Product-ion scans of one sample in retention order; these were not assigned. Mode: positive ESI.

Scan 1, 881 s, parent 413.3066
413.3094 (100), 411.4631 (14), 411.2413 (9), 387.1569 (10), 251.7678 (12), 239.9550 (11), 227.1920 (14), 212.1196 (10), 209.1108 (9), 201.0413 (11), 178.9959 (9), 172.1082 (24), 131.9969 (11), 116.0487 (24)

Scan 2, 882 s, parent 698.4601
698.4583 (100), 645.4234 (8), 622.3036 (8), 606.3672 (12), 595.3185 (9), 576.8613 (8), 445.2488 (11), 249.8758 (8), 221.1527 (12), 219.1481 (10), 177.1021 (11), 169.2138 (10), 164.0845 (8), 133.0813 (12)

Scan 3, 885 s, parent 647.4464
647.4480 (100), 645.4743 (12), 644.4202 (7), 601.7063 (8), 283.1706 (7), 205.1376 (7), 199.0848 (7), 191.1199 (8), 188.0939 (7), 177.1075 (13), 141.1599 (7), 133.0819 (13), 117.0903 (7), 102.0641 (10)

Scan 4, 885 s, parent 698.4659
698.4672 (100), 696.4908 (10), 695.4529 (9), 563.3784 (8), 458.3251 (8), 301.2009 (9), 249.1624 (8), 243.2232 (8), 177.1050 (17), 175.1230 (8), 147.0982 (8), 144.0697 (16), 124.0751 (11), 117.0882 (8)

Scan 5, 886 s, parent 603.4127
603.4122 (100), 601.4367 (11), 530.3350 (8), 505.3320 (10), 466.6508 (8), 441.3012 (10), 288.1958 (8), 257.8209 (8), 255.2167 (10), 177.1034 (10), 175.1259 (12), 144.0725 (14), 133.0761 (12), 102.0608 (8)

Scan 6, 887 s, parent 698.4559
698.4602 (100), 696.4448 (16), 695.4438 (20), 489.2817 (9), 349.1636 (10), 257.2373 (12), 199.0868 (9), 194.1119 (8), 177.1049 (10), 141.1554 (9), 133.0790 (14), 124.0736 (12), 117.0878 (17), 103.0698 (10)

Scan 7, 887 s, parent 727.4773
727.4751 (100), 725.4733 (21), 686.4043 (20), 685.4092 (65), 557.3204 (21), 413.2986 (20), 395.2957 (30), 331.1977 (20), 257.2345 (26), 199.0838 (28), 177.1039 (29), 153.1015 (22), 145.1166 (21), 117.0856 (40)

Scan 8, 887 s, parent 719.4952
719.4970 (100), 717.7816 (11), 717.4522 (10), 717.1177 (17), 716.7799 (10), 679.3950 (13), 331.1924 (9), 199.1972 (9), 188.0943 (9), 177.1049 (11), 166.0863 (14), 158.0826 (12), 115.0701 (10), 102.0670 (11)

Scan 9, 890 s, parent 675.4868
675.4846 (100), 673.1091 (27), 431.2531 (22), 389.2415 (20), 331.1881 (21), 321.2385 (20), 221.1287 (20), 205.1417 (25), 177.1106 (23), 151.0852 (25), 147.0959 (25), 145.1210 (19), 141.1620 (26), 133.0854 (31)

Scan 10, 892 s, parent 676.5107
676.5107 (100), 674.8004 (12), 674.4781 (20), 674.1423 (17), 673.5111 (6), 394.2461 (6), 296.3080 (6), 233.1896 (7), 225.1654 (6), 200.0860 (6), 199.2172 (6), 190.1371 (6), 177.1188 (18), 133.0941 (11)

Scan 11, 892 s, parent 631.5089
631.5038 (100), 629.9360 (19), 629.5292 (28), 629.4581 (21), 628.7905 (37), 621.4511 (18), 418.2755 (23), 301.2325 (23), 199.2160 (18), 199.1003 (19), 175.1086 (16), 141.1708 (22), 133.0952 (24), 102.0733 (24)

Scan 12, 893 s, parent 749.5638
749.5649 (100), 747.6025 (32), 747.5418 (10), 746.2242 (14), 745.8943 (11), 737.5465 (11), 693.4874 (9), 417.2604 (9), 313.2216 (10), 257.2609 (10), 177.1222 (16), 133.0929 (17), 117.0973 (13), 115.0837 (9)

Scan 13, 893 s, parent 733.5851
733.5886 (100), 731.8679 (19), 731.5527 (36), 731.5221 (28), 731.1979 (19), 679.5253 (15), 257.2619 (18), 257.2051 (21), 199.2155 (23), 175.1407 (25), 161.1256 (22), 141.1719 (34), 133.0927 (24), 117.0989 (39)

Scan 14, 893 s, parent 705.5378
705.5371 (100), 703.5629 (9), 703.5123 (11), 703.1957 (19), 702.8511 (18), 702.5092 (32), 702.1757 (9), 687.1677 (9), 265.2113 (11), 243.1347 (12), 235.1935 (9), 210.1258 (9), 193.1244 (9), 177.1246 (19)

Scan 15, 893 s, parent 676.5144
676.5157 (100), 674.8149 (11), 674.4798 (18), 674.1510 (13), 640.0081 (7), 469.3909 (7), 233.1894 (7), 213.1205 (8), 177.1209 (7), 175.1434 (7), 161.1220 (7), 141.1704 (8), 133.0922 (17), 117.0954 (11)

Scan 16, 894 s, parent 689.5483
689.5491 (100), 687.8234 (27), 687.4940 (29), 686.8429 (8), 686.4674 (11), 431.2802 (9), 301.7397 (7), 199.2111 (14), 177.1203 (11), 166.0970 (8), 165.0891 (8), 141.1709 (11), 133.0953 (10), 117.0964 (9)

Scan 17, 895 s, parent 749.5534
749.5545 (100), 747.5939 (24), 746.2023 (17), 489.3433 (12), 331.2274 (12), 286.7210 (12), 286.2260 (19), 273.2592 (12), 228.1841 (13), 191.1380 (15), 177.1197 (24), 175.1411 (19), 141.1683 (23), 133.0917 (13)

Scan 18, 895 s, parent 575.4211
575.4231 (100), 573.4576 (21), 564.4070 (14), 401.2794 (17), 257.2679 (12), 249.0774 (16), 201.8059 (15), 199.2104 (13), 195.1350 (38), 191.1381 (16), 191.1024 (13), 177.1236 (18), 147.1071 (13), 133.0923 (27)

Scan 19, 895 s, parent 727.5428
727.5396 (100), 703.1596 (4), 685.4635 (11), 679.4892 (5), 387.2477 (6), 272.2103 (8), 264.2118 (4), 259.2368 (5), 250.1965 (6), 247.0611 (4), 243.1866 (6), 199.1041 (9), 177.1205 (6), 133.0918 (9)

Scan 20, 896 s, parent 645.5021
645.5015 (100), 643.7772 (7), 643.5148 (3), 643.4514 (6), 642.5063 (7), 624.7681 (5), 511.3677 (4), 371.2335 (3), 323.2153 (4), 273.2402 (6), 250.1908 (4), 199.0983 (5), 177.1155 (6), 117.0922 (8)

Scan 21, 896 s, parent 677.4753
677.4799 (100), 675.4995 (21), 651.4250 (7), 634.4276 (7), 630.7529 (8), 630.0804 (7), 445.2812 (7), 272.1998 (8), 265.1974 (6), 199.1014 (7), 177.1141 (11), 141.1649 (11), 133.0878 (8), 101.0802 (6)

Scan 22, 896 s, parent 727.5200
727.5223 (100), 685.4559 (9), 257.2014 (12), 221.1657 (8), 205.1475 (6), 199.2130 (6), 199.1537 (6), 177.1159 (10), 175.1351 (6), 161.1216 (8), 144.0771 (6), 141.1702 (6), 133.0881 (9), 117.0942 (6)

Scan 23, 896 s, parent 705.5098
705.5086 (100), 703.5447 (31), 703.4656 (7), 702.8204 (13), 702.4804 (17), 702.1571 (11), 697.4434 (7), 607.3941 (7), 331.2147 (8), 199.2064 (7), 177.1133 (9), 161.1222 (9), 133.0878 (9), 101.0973 (7)

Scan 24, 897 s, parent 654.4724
654.4723 (100), 652.9417 (14), 652.7888 (9), 652.5487 (6), 563.3851 (9), 317.1996 (7), 257.2556 (7), 237.1757 (6), 235.1870 (7), 233.1824 (7), 175.1333 (8), 133.0884 (11), 115.0787 (6), 103.0756 (7)

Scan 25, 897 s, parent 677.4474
677.4465 (100), 675.4717 (15), 495.3205 (8), 418.2397 (8), 283.1721 (9), 257.2375 (12), 199.2000 (10), 177.1082 (12), 151.0863 (10), 141.1582 (9), 133.0830 (14), 124.0750 (10), 117.0902 (13), 103.0762 (11)

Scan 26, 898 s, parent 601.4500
601.4533 (100), 599.3984 (8), 599.1290 (5), 575.3781 (5), 373.2117 (7), 286.2107 (4), 233.1671 (5), 199.0909 (5), 184.8855 (5), 177.1129 (7), 175.1316 (7), 144.0740 (5), 133.0847 (9), 117.0907 (6)

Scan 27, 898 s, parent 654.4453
654.4467 (100), 652.5335 (8), 621.4064 (8), 501.3661 (6), 460.2968 (6), 431.2691 (7), 407.2596 (10), 317.1839 (8), 259.2196 (6), 215.1959 (7), 199.0908 (10), 177.1075 (11), 117.0890 (6), 115.0745 (8)

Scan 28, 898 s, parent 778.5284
778.5269 (100), 776.8288 (10), 776.4938 (21), 776.1560 (7), 391.2224 (6), 389.2059 (7), 272.6974 (7), 272.1910 (8), 233.1740 (5), 228.1669 (6), 191.1254 (10), 177.1117 (16), 141.1636 (10), 133.0847 (6)

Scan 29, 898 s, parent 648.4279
648.4302 (100), 646.4560 (43), 645.4754 (60), 621.4144 (21), 487.3280 (16), 459.2867 (15), 228.1618 (18), 191.1266 (15), 191.0192 (16), 188.0954 (18), 151.0833 (17), 144.0726 (20), 141.1576 (22), 133.0853 (18)

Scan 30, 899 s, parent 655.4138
655.4137 (100), 653.4966 (6), 653.4421 (9), 373.2106 (9), 331.1888 (7), 213.0967 (6), 199.1914 (6), 177.0998 (6), 168.0964 (5), 166.0776 (10), 147.0945 (11), 144.0686 (7), 141.1594 (8), 133.0812 (7)

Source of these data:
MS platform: maXis
Sample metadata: method: aqueous extract, maXis; run type: blank
Dataset: Human dataset
Accession: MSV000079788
